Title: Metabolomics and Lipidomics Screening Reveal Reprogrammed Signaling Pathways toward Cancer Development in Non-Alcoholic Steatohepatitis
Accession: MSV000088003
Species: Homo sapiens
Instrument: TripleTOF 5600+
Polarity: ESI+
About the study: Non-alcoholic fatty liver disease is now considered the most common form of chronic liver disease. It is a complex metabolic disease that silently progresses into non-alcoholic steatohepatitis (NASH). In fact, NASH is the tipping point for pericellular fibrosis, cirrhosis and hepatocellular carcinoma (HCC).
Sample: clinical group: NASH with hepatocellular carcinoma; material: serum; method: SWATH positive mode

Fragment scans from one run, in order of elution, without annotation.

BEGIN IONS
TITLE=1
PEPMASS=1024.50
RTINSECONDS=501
1021.5649 43
1021.0399 29
1020.0959 29
1018.6458 35
1017.5012 43
1017.1393 32
1015.0858 29
1014.5798 54
1014.0789 36
1013.5777 40
1013.0894 34
1010.3602 32
1008.0159 38
1007.5953 43
1006.5992 50
1006.1019 32
1005.5764 67
1005.0977 64
1004.6004 31
1003.5279 29
1003.0917 26
1002.5875 48
1001.5853 56
995.1014 31
994.5817 41
994.0875 30
993.1194 28
984.6037 40
984.1117 41
983.6057 100
982.6028 32
976.6121 35
976.1067 36
975.5956 27
975.1029 52
264.9355 34
END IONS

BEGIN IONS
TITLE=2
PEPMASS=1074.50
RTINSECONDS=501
1072.6338 3
1071.6216 7
1070.6207 7
1070.0939 2
1069.6106 3
1069.1049 3
1068.6194 4
1065.6676 2
1064.0498 2
1062.6031 3
1062.4182 2
1061.6401 2
1061.4355 6
1061.1158 4
1060.6270 3
1060.4187 24
1059.4183 62
1058.4135 100
1058.1261 2
1056.6099 6
1056.1094 2
1055.6375 7
1054.6208 15
1042.6200 2
1039.6393 3
1038.6292 3
1031.6453 3
1030.6307 3
953.3586 6
936.3365 4
806.2867 4
789.2648 3
264.9378 3
END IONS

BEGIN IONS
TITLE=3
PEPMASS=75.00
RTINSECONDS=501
73.0620 3
72.0789 5
72.0421 2
70.0646 9
69.0462 28
67.0545 7
66.0476 2
61.0340 24
60.0795 11
60.0480 7
59.0502 100
58.9982 4
58.0675 4
55.0538 4
55.0176 4
53.0386 4
53.0025 9
51.0218 3
50.0176 4
END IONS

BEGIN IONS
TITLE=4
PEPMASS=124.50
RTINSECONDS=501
122.0952 19
121.0273 15
120.0800 5
118.0846 100
115.0719 5
114.0890 7
111.0861 5
109.0082 11
108.0800 13
107.0725 7
93.0586 14
92.0487 7
91.0539 20
89.0600 5
85.0638 5
84.0825 6
83.0535 7
81.0704 7
79.0523 8
77.0359 11
73.0635 24
72.0797 14
71.0546 7
70.0641 12
69.0690 8
68.9797 6
67.0539 12
66.0388 5
65.0374 25
59.0701 20
59.0482 32
58.0643 76
57.8911 4
56.0507 4
55.0529 11
55.0152 5
END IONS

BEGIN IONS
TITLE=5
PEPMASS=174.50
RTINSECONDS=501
171.1425 25
170.0938 47
165.0690 24
163.1199 36
163.0389 31
162.1115 100
161.1035 25
160.1024 22
159.0735 32
158.0966 22
157.0978 48
156.0827 23
152.0658 28
151.1114 21
149.0217 86
143.0741 36
142.0754 21
141.0769 40
135.1107 27
135.0459 64
133.0659 26
118.0854 20
117.0634 26
116.0632 25
111.0461 22
110.0706 21
107.0465 54
95.0827 21
93.0678 31
79.0542 22
77.0365 24
73.0648 37
69.0708 21
67.0527 21
59.0531 31
55.0528 21
END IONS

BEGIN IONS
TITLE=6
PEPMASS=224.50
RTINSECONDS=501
220.1830 10
219.1753 6
217.1076 6
207.1735 3
206.1617 4
205.1590 23
204.1067 11
203.0550 6
195.0973 3
177.1296 4
177.0565 4
176.0403 5
165.0544 5
163.0786 3
162.0660 9
161.0638 75
159.0677 8
155.0707 4
149.0239 18
145.0993 3
143.0526 9
131.0455 4
130.0320 7
129.0693 4
121.0640 3
119.0853 4
115.0571 5
104.9992 100
101.0402 5
93.0685 4
91.0516 3
77.0046 3
69.0688 4
62.9881 3
58.9937 4
57.0680 5
END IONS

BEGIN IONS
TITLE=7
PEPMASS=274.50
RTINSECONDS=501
272.0940 18
271.1985 2
265.9817 3
260.1872 3
252.1095 2
251.1107 3
250.1119 8
248.9684 2
239.1520 3
234.0873 3
233.0851 5
232.9873 2
229.2159 2
227.0710 5
221.1299 2
205.0898 7
204.1056 4
177.1127 3
163.0612 3
162.0691 3
161.0639 26
150.0268 10
149.0243 100
143.0533 6
133.0882 5
130.0325 2
121.0274 7
119.0868 2
117.0608 2
115.0610 3
106.9971 5
106.0015 3
105.0004 31
89.0593 3
58.9958 2
57.0701 5
END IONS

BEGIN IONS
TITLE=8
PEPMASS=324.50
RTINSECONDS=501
317.1896 15
316.6832 39
316.1827 100
315.1362 31
310.0532 11
305.1603 20
301.1378 13
287.1450 9
283.1746 10
274.1149 15
273.1273 38
264.9352 10
263.1512 10
261.1372 10
255.1178 9
243.1230 9
227.1162 11
221.1377 9
219.1225 23
197.1121 11
195.1199 14
177.1122 14
175.0944 13
173.0812 17
155.0715 16
151.0974 12
133.0863 53
129.0569 11
111.0432 11
99.0442 10
89.0590 52
87.0435 12
69.0326 11
END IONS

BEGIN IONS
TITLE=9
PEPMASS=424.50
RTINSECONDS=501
420.2292 23
419.2309 32
416.2539 20
415.2555 41
413.2436 53
412.2334 18
411.2224 17
410.1278 37
409.1782 25
407.1606 22
406.2601 25
405.7607 67
405.1739 18
399.2686 29
398.2199 17
397.2484 18
396.7556 25
391.2365 26
385.2186 19
327.2043 17
295.1064 18
243.1201 18
232.9856 28
226.9807 18
207.0327 25
206.0525 19
195.1150 32
177.1136 35
155.0702 27
147.0637 19
133.0862 100
131.0660 27
112.0740 19
89.0581 77
87.0432 29
86.0587 29
END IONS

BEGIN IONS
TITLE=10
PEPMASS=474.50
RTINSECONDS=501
472.2826 25
468.3014 18
462.2969 25
462.1498 23
461.7975 58
461.2942 100
461.2185 27
460.2921 57
460.2137 18
459.2827 55
457.2593 17
455.2501 45
453.2138 28
452.2903 27
451.2880 19
451.1912 18
447.1211 29
446.1250 50
445.1203 98
435.2503 20
431.0930 21
430.0901 31
429.0939 69
369.1243 22
343.0161 17
342.0166 17
341.0157 76
295.1089 20
281.0479 19
272.0946 21
264.9362 66
248.9602 50
235.1100 21
221.0877 20
147.0638 20
133.0871 31
END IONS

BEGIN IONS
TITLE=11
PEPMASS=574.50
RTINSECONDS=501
572.8677 4
572.3595 10
571.3392 12
570.3228 22
569.3165 72
567.3525 7
566.3635 24
565.8533 7
565.3621 66
565.2823 3
564.3578 98
562.3417 4
561.3259 8
560.3295 13
550.3428 3
549.3381 11
548.3358 40
547.3326 100
544.3092 4
543.3002 13
503.3055 6
459.2749 4
397.2438 3
353.2184 5
327.2019 2
309.1904 6
265.1644 6
221.1386 8
178.1150 3
177.1126 26
175.0970 4
134.0895 5
133.0863 42
131.0698 3
89.0601 15
87.0441 3
END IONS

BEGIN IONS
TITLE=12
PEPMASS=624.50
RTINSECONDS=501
621.3914 14
620.8899 19
620.3783 7
619.3762 10
619.0482 7
618.7112 10
618.3525 7
613.7184 9
613.3762 15
611.1863 7
610.3188 14
610.1855 13
609.3114 28
607.3684 7
606.3641 16
605.3610 48
604.3552 100
589.3306 11
588.3342 35
587.3282 94
543.2990 11
481.2599 8
437.2388 8
393.2132 10
355.0719 8
349.1847 13
331.1750 7
305.1594 12
287.1518 11
261.1349 10
243.1221 9
199.0976 8
177.1132 23
155.0701 19
133.0859 41
89.0601 16
END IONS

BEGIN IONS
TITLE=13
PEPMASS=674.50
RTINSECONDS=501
672.3179 5
671.3135 15
670.3175 33
669.3116 100
663.3872 2
662.3599 2
656.4064 3
656.0727 2
655.7382 2
655.4061 2
655.3478 3
654.3457 9
653.3394 25
651.4019 3
650.7429 2
650.3989 7
633.3633 3
END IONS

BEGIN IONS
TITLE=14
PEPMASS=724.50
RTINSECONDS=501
722.4321 40
721.4311 68
719.4203 26
716.4199 38
715.3492 48
714.4266 31
714.3406 25
713.4299 40
713.3403 100
712.4301 44
711.4397 31
710.4371 29
709.4181 39
708.4227 51
707.4120 33
706.4124 44
705.9301 37
705.4315 74
704.4388 33
703.4282 26
700.4299 34
699.4445 31
698.4338 37
697.9346 60
697.4348 85
696.4274 39
695.4252 27
693.4129 25
693.1009 25
645.3350 33
264.9356 31
END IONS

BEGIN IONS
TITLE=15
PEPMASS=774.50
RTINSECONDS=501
772.4487 33
771.9457 38
770.9365 17
770.8336 18
769.4432 21
768.4525 36
767.9603 19
767.4708 33
767.1466 22
766.8062 26
766.4702 39
765.4688 19
764.9670 18
764.4604 23
763.9530 22
763.4489 17
762.4567 31
761.9637 26
761.8088 19
761.4685 67
760.9619 66
760.8319 18
760.4677 28
759.9724 23
759.4448 23
757.4464 20
754.4609 47
753.9700 53
753.4697 98
752.9688 100
752.4648 39
751.4387 32
738.4654 18
737.9615 18
569.3096 25
264.9343 22
END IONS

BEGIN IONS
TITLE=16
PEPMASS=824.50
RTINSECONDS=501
822.4901 17
820.4846 21
820.3977 21
819.9852 19
819.4814 26
819.4109 22
818.4808 20
817.9934 19
817.4964 49
816.9962 64
816.4932 72
815.4906 32
814.4767 17
812.4722 27
811.5009 42
810.5056 71
809.9972 19
809.5001 62
809.0022 85
808.5020 100
807.9973 21
807.4821 27
806.9741 18
806.4675 26
805.4695 27
804.4647 31
803.8373 17
803.4702 44
802.8259 15
802.4766 16
800.4795 16
585.2883 20
264.9305 24
END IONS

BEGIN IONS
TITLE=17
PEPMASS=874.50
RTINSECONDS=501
872.5312 80
872.0293 79
871.5207 23
871.0312 23
870.5273 16
865.5325 26
865.0301 60
864.5364 85
864.4389 30
864.0355 100
863.5103 28
863.4197 54
863.0249 17
862.5090 14
862.0132 16
861.4963 16
860.5078 18
857.5093 14
856.4749 18
856.0015 17
855.5488 15
854.9942 21
854.4976 27
853.4891 23
851.4863 14
850.5251 16
849.5306 18
849.0141 15
842.5045 15
669.3049 27
653.3322 25
264.9318 20
END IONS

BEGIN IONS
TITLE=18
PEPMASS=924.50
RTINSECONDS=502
922.5833 23
922.0276 15
921.5753 45
921.0707 28
920.5671 61
920.0709 88
919.5645 100
919.0632 20
918.5536 25
917.5240 16
915.5458 16
914.5634 15
912.0350 16
910.5245 26
910.0121 22
909.4885 13
909.0278 13
907.4326 19
906.5576 14
906.0471 14
905.5546 31
905.0511 21
904.8860 13
904.5633 12
904.0526 15
903.5069 18
903.0057 34
902.5084 34
902.0112 34
901.5136 19
897.5409 12
264.9315 21
END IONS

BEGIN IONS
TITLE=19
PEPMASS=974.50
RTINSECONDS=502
971.5734 47
967.5004 44
966.5738 59
966.0444 43
965.5668 43
962.5907 33
961.5767 71
961.0947 59
960.5491 62
960.0793 42
959.5554 100
959.0623 61
958.5466 80
958.0491 52
957.5368 71
956.5726 37
955.5761 42
954.0920 37
953.5677 72
953.0815 55
951.5611 49
951.0558 53
950.5482 40
949.5679 33
947.5730 37
947.0508 34
946.5480 45
945.5763 36
939.0708 36
938.5488 34
935.5781 49
935.0707 51
934.5905 44
933.5894 38
926.5694 37
919.5679 40
END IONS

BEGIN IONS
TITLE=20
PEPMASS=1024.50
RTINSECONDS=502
1022.5692 41
1022.1051 50
1021.5884 55
1018.6077 45
1017.6212 45
1017.1232 50
1016.6152 54
1015.6026 43
1015.0920 36
1014.5839 53
1014.0873 65
1013.5735 54
1013.0770 67
1012.5500 42
1008.6035 35
1008.4873 37
1007.0948 38
1006.5936 47
1006.0844 48
1005.5832 42
1005.0794 51
1003.5956 46
1002.5722 42
1002.0865 58
1001.5593 44
1001.0864 37
994.5984 56
990.6110 36
984.6020 45
984.1079 73
983.5986 100
976.1147 46
975.5983 100
975.1132 66
974.6077 46
264.9348 44
END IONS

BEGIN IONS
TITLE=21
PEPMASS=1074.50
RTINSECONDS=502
1071.6166 7
1070.6121 9
1070.1178 3
1069.6326 5
1069.1176 3
1068.6146 5
1064.0924 2
1061.4116 7
1061.1255 4
1060.6373 4
1060.4198 25
1059.4153 56
1058.4147 100
1058.1371 2
1057.6263 5
1056.6176 6
1056.1500 2
1055.6235 7
1054.6344 10
1054.1355 2
1053.1532 2
1052.5969 2
1051.6160 4
1047.1453 2
1039.6356 4
1039.1479 5
1038.6356 4
1037.6455 3
1031.1412 4
1030.6384 2
953.3623 3
936.3403 3
806.2988 4
790.2742 2
789.2676 2
264.9360 3
END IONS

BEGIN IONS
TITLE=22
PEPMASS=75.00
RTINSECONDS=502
73.0635 9
72.0793 6
70.0630 5
69.0439 26
68.0492 3
65.0380 3
61.0355 11
60.0798 6
60.0503 9
59.0492 100
58.9996 5
58.0638 5
56.0481 3
55.0522 2
53.0368 10
53.0019 12
51.0162 3
END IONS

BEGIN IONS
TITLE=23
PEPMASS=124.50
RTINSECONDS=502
122.0948 10
121.0304 16
120.0795 11
118.0845 100
114.0626 10
109.0700 10
109.0095 10
108.0772 18
107.0704 13
105.0641 10
102.0373 8
93.0527 12
93.0346 8
91.0534 19
90.0558 11
84.0431 14
83.0448 9
82.0731 8
81.0682 12
79.0534 17
77.0374 24
73.0633 35
72.0796 21
70.0643 17
69.0693 13
67.0545 9
66.0410 8
65.0372 39
60.0449 8
59.0710 22
59.0475 52
58.0643 89
57.0682 10
56.0468 10
55.0534 12
53.0387 8
END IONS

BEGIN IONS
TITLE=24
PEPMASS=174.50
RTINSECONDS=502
172.1179 23
171.1428 18
170.0967 21
163.1212 41
163.0417 52
162.1162 87
161.0998 20
160.0798 28
159.0882 23
158.1578 18
157.0933 40
153.0665 19
152.0696 20
149.0248 100
147.1194 19
135.1031 33
135.0447 37
131.0828 20
130.0655 35
120.0815 19
117.0631 21
110.0700 20
107.0853 21
105.0703 20
103.0447 20
95.0866 22
93.0672 60
89.0596 23
86.0979 18
84.9611 19
84.0825 31
79.0560 20
77.0387 21
73.0657 25
70.0658 33
55.0548 27
END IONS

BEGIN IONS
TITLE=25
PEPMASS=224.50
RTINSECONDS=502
222.1149 4
221.1953 4
220.1827 9
219.1746 6
217.1096 5
209.1557 4
206.1608 4
206.0483 4
205.1600 26
205.1060 4
204.1060 21
203.1432 5
203.0585 7
177.0583 6
176.0384 4
173.0902 4
165.0562 12
162.0665 6
161.0642 97
159.0676 11
158.0283 4
149.0237 27
146.0622 4
143.0524 17
133.1027 4
130.0329 7
129.0694 7
115.0584 6
111.1181 4
106.0042 5
105.0006 100
91.0549 5
77.0403 4
58.9953 6
57.0701 6
55.0540 4
END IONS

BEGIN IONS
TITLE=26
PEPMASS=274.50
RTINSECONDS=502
272.0922 14
270.2825 3
267.9835 4
264.9385 2
252.1095 3
251.1156 2
250.1095 9
234.0853 3
233.0827 5
232.9894 2
227.0704 4
206.0942 3
205.0845 7
163.0584 3
162.0649 5
161.0949 3
161.0638 17
150.0261 12
149.0229 100
143.0556 4
133.0865 4
130.0357 3
121.0281 4
117.0575 3
106.9967 4
106.0030 3
105.0006 34
101.0417 2
89.0603 2
57.0695 4
END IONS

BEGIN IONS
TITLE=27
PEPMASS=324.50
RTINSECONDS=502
319.1553 7
317.1843 9
317.1129 7
316.6808 45
316.1800 100
315.1352 30
310.0503 10
305.1543 18
303.1609 12
301.1331 11
294.1661 13
287.1467 12
283.1731 10
274.1195 15
273.1235 28
264.9305 12
261.1294 8
248.9593 7
243.1193 7
241.1360 16
228.1102 7
227.1198 8
219.1213 20
197.1095 12
177.1122 19
175.0969 11
173.0811 10
155.0701 12
133.0859 37
131.0726 10
89.0592 39
87.0435 11
69.0320 9
END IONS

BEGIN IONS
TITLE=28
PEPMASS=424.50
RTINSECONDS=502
421.7562 27
420.2401 31
419.1494 36
416.2515 45
415.2553 52
413.2407 78
411.2248 27
410.1312 28
409.1991 33
407.1734 23
406.2674 44
405.7626 81
403.1425 22
399.2623 33
397.2551 35
396.7602 23
391.2278 33
371.2264 23
327.2009 28
283.1783 22
264.9350 26
232.9861 65
223.0780 37
221.0833 27
211.0043 25
207.0395 29
206.0499 41
197.0986 23
195.1223 25
177.1120 32
163.0987 24
155.0713 27
149.0248 25
133.0872 100
89.0597 76
87.0443 32
END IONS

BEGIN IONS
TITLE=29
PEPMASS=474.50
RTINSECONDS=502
472.2813 28
463.1577 20
462.3032 22
462.1539 30
461.7982 58
461.2989 100
460.2834 35
459.2861 56
459.1810 22
455.2506 35
453.3419 26
453.2104 29
452.2903 37
451.1975 23
447.1231 24
446.1219 49
445.2830 23
445.1236 73
430.0894 22
429.0884 64
376.1895 22
369.1216 32
343.0135 22
342.0189 34
341.0179 91
295.1072 20
264.9326 84
250.1104 22
248.9599 82
221.0858 23
207.0311 28
195.1173 21
177.1128 21
147.0635 32
133.0848 42
89.0602 29
END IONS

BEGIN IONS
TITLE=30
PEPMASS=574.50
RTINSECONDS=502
572.8606 6
572.3619 9
571.3346 11
570.3220 21
569.3154 66
567.3641 5
566.3649 25
565.8528 7
565.3622 67
564.3577 100
563.3550 3
562.3294 5
561.3240 7
560.3246 12
556.3511 3
549.3396 11
548.3356 38
547.3331 95
544.3032 5
543.3036 13
529.3209 3
503.3076 6
459.2821 4
397.2448 3
353.2146 5
327.2051 3
309.1925 6
265.1670 6
221.1382 8
177.1128 25
175.0967 4
134.0894 3
133.0861 39
131.0707 3
89.0595 16
87.0437 3
END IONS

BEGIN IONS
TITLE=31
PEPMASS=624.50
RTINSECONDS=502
621.3950 13
620.8913 16
620.3804 7
619.3835 10
619.0502 7
618.7128 9
618.3555 9
613.7187 10
613.3845 14
610.3217 15
610.1852 9
609.3097 35
606.3557 17
605.3631 40
604.3561 100
602.3614 7
589.3372 8
588.3356 31
587.3298 85
543.3024 10
437.2381 7
393.2124 10
349.1877 10
331.1768 8
305.1629 11
287.1514 9
261.1331 8
239.1503 7
221.1395 7
195.1208 7
177.1135 17
173.0812 7
155.0706 16
133.0864 34
131.0700 6
89.0596 13
END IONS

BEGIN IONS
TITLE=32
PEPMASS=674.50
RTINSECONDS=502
672.3195 5
671.3165 17
670.3174 33
669.3130 100
668.3973 2
663.3829 3
662.3659 3
656.4118 3
656.0766 3
655.7413 4
655.4122 3
655.3381 3
654.3459 10
653.3395 26
651.3935 4
650.7416 3
650.4001 8
633.3640 4
END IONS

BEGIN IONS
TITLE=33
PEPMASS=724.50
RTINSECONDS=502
722.4219 37
721.7773 21
721.4226 50
719.4164 29
716.9109 30
716.4042 39
715.3348 46
714.3465 45
713.3373 100
712.4281 35
711.4465 20
710.4236 25
709.7742 28
709.4267 27
708.4028 39
707.4031 34
706.4138 35
705.9228 33
705.4216 62
704.4321 28
702.4105 26
702.2911 23
701.7778 28
700.4261 29
697.9288 35
697.4222 46
264.9319 31
END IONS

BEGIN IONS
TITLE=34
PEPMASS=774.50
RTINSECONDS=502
772.4428 30
771.9429 30
771.4650 20
769.4605 22
768.9565 20
768.4493 40
767.4649 58
767.1368 30
766.8038 31
766.4717 41
764.4490 39
763.9562 23
763.4475 19
762.4584 28
762.1400 20
761.9546 43
761.8089 23
761.4605 78
761.1367 19
760.9670 60
760.7985 23
760.4673 21
759.9689 20
759.4503 22
758.4510 20
755.4478 22
754.4594 28
753.9633 64
753.4681 93
752.9644 100
752.4421 54
751.9517 28
751.4301 25
743.9628 19
569.3175 24
264.9347 26
END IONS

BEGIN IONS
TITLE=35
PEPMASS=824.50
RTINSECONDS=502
824.4938 22
822.5021 19
820.4946 18
819.9896 20
819.4846 15
819.4053 26
818.4868 24
817.9990 16
817.5014 35
817.0043 60
816.4966 70
816.0052 18
815.4915 20
814.4775 22
812.4615 20
811.5139 36
810.5103 71
809.9979 19
809.5052 60
808.9991 78
808.5002 100
807.9946 26
807.4866 30
806.4821 20
805.9748 16
805.4816 23
804.4868 28
804.1673 13
802.4808 14
801.4612 16
800.4890 17
799.4895 16
794.4898 17
793.4883 21
585.2851 14
264.9342 15
END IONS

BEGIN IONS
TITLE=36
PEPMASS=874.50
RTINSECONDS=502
872.5368 66
872.0322 58
871.5301 28
871.0358 16
870.5213 16
869.5121 14
865.5299 27
865.4352 17
865.0344 52
864.5291 100
864.0303 79
863.5245 23
863.4298 53
863.0233 21
862.5087 17
861.4965 14
860.5079 15
856.4941 18
856.0004 12
855.5192 14
855.0099 12
854.4905 25
851.5001 13
850.5145 20
849.0262 12
669.3176 23
653.3340 23
264.9321 18
END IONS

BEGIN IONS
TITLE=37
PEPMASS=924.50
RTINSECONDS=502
922.5786 38
922.0166 17
921.5751 72
921.0742 35
920.5682 83
920.0693 100
919.5741 87
919.0656 39
918.5657 24
917.5327 21
916.5225 17
915.5514 22
912.5202 19
911.5070 19
911.0416 17
910.9242 23
910.5162 28
910.0186 19
909.5141 17
908.4912 22
907.5159 33
906.0793 16
905.5497 39
905.0544 22
904.5449 33
904.0199 23
903.5206 41
903.0106 35
902.4919 40
902.0188 26
901.0411 17
264.9359 37
END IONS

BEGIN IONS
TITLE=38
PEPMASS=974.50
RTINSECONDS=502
972.5574 26
971.5562 24
969.5399 24
967.5369 22
966.5534 48
966.0308 22
965.5425 27
965.0111 28
964.7319 23
964.5727 25
963.4063 26
961.5475 62
960.5489 59
960.0555 26
959.5471 100
959.0469 46
958.5322 52
958.0325 59
957.5266 52
956.5270 30
954.5778 20
954.0833 39
953.5717 26
952.5545 31
952.0838 20
951.9269 23
951.5672 23
951.0416 39
950.5535 51
948.5554 26
948.0685 22
947.5446 28
947.0470 24
891.9705 21
868.9984 21
264.9315 37
END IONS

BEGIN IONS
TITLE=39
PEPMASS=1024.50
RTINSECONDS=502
1022.0870 60
1020.5760 36
1018.5999 37
1018.1561 36
1017.5984 53
1015.5807 39
1014.5916 59
1014.0886 76
1013.5627 63
1013.0737 58
1011.6193 56
1007.4883 54
1007.0875 44
1006.0813 37
1005.5706 100
1005.0753 76
1004.5977 38
1004.1055 40
1003.5429 35
1003.0775 58
1002.5737 70
1002.0772 50
1001.5497 55
994.5936 43
994.0972 48
984.5957 41
984.1042 60
983.6049 86
976.6016 39
976.1172 75
975.6071 76
975.1052 83
966.6147 42
927.5381 33
903.0070 34
264.9322 61
END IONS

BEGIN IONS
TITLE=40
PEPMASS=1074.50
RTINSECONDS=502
1072.5896 3
1071.6083 9
1071.0652 3
1070.6212 9
1070.1150 3
1069.6095 5
1069.1190 3
1068.6125 4
1064.1011 3
1063.5305 5
1062.6240 3
1062.1143 2
1061.4113 10
1061.1223 4
1060.5992 3
1060.4006 25
1059.4126 61
1058.4077 100
1058.1348 3
1057.6271 4
1057.3096 3
1056.5857 5
1055.6475 10
1055.2212 3
1054.6179 14
1053.6217 4
1053.4924 2
1051.6234 4
1039.1276 4
1030.6351 4
954.3658 5
953.3537 2
950.5513 2
806.3049 4
789.2674 3
264.9313 4
END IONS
